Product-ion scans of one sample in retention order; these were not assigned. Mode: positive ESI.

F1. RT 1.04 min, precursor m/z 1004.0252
Strong (above 25% of base peak): 943.9890. Medium (5-25%): 968.6124 945.9980 944.9883 944.1403 943.3770 924.1886 923.7052 921.9681 911.7039 817.5747 813.9015 788.5151 684.9542 682.6151 622.0428 603.8882 83.0202.

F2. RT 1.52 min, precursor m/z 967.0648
Strong (above 25% of base peak): 923.0107 922.0086. Medium (5-25%): 924.0209 922.2570 922.1664 920.2539 837.6532 790.5939 738.6149 718.6656 689.7496 680.9343 644.7603 608.6463 606.7352 592.9045 586.7252 117.0817.

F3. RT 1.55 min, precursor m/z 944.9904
Strong (above 25% of base peak): 944.9842 941.4925 820.5909 809.9772 798.9437 778.4286 748.5723 744.7322 732.5283 728.6061 723.6674 717.0306 713.3254 705.8593 671.8253 656.0804 642.9797 636.7147.

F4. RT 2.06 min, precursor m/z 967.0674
Strong (above 25% of base peak): 923.0071 922.0072. Medium (5-25%): 924.0389 923.1078 922.8361 922.6670 922.1646 893.3000 858.4688 820.6417 813.7773 788.9232 776.9260 732.7270 727.0077 691.7449 685.7821 492.5629.

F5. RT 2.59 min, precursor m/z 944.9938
Strong (above 25% of base peak): 944.9896 942.9879 942.6339 928.2313 904.7862 902.8679 774.7231 756.7966 707.0378 681.8270 627.9675 605.7567 558.9573 520.8851 466.2429 268.1080 172.0560 167.0349.

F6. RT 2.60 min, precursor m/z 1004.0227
Strong (above 25% of base peak): 943.9890. Medium (5-25%): 949.1938 946.0302 945.9813 945.3761 944.9887 944.1187 904.6606 902.8261 884.5947 774.6291 755.6213 686.9701 648.6732 644.6495 305.0784 291.2366 218.0753.

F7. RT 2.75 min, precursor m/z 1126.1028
Strong (above 25% of base peak): 205.0951. Medium (5-25%): 1024.9780 943.9521 922.7460 922.1785 922.0156 875.9601 849.5698 749.8727 551.5610 303.2305 206.1051 205.1341 188.0681 187.9795 159.0955 146.0557 56.0173.

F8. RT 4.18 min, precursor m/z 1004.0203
Strong (above 25% of base peak): 943.9907. Medium (5-25%): 1001.9374 914.4318 911.4167 906.3708 748.3383 726.6970 713.5588 675.2454 658.8479 610.7420 537.1469 436.8268 383.0460 295.0447 211.0899 152.0570 120.0774.

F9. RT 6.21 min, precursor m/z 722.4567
Strong (above 25% of base peak): 438.1982 437.1911. Medium (5-25%): 683.5777 629.4680 596.0990 552.1545 492.1622 490.2893 439.1861 437.3094 437.2457 418.4375 362.2581 313.1973 182.8452 178.9473 142.9543 122.9523.

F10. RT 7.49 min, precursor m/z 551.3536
Strong (above 25% of base peak): 551.3553 184.0714. Medium (5-25%): 540.2155 489.2840 476.2411 392.1490 367.3195 301.1458 277.2133 277.1236 271.0913 255.2120 235.0674 186.0930 185.0722 173.0797 149.0246 127.0324.

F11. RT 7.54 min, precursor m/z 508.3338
Strong (above 25% of base peak): 508.3313 403.2444 387.0876 336.3350 334.0059 210.0949 136.9278 130.0999 49.9727. Medium (5-25%): 435.2376 431.9676 294.2092 287.1432 244.8962 217.0375 212.1890 193.0775 173.0928.

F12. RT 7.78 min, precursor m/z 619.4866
Strong (above 25% of base peak): 322.2411 321.2386. Medium (5-25%): 617.1750 399.3101 366.2930 345.2924 341.3036 327.2253 323.2504 321.2822 309.1996 308.2601 273.0256 265.0281 253.0571 229.9148 214.0752 183.1060.

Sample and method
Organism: Mus musculus
Mass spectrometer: maXis
Preparation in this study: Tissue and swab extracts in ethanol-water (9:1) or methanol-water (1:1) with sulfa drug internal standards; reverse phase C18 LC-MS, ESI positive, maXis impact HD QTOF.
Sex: female
Health: healthy
Method: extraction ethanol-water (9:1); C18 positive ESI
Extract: ethanol-water (9:1)
Genotype: germ free
Title: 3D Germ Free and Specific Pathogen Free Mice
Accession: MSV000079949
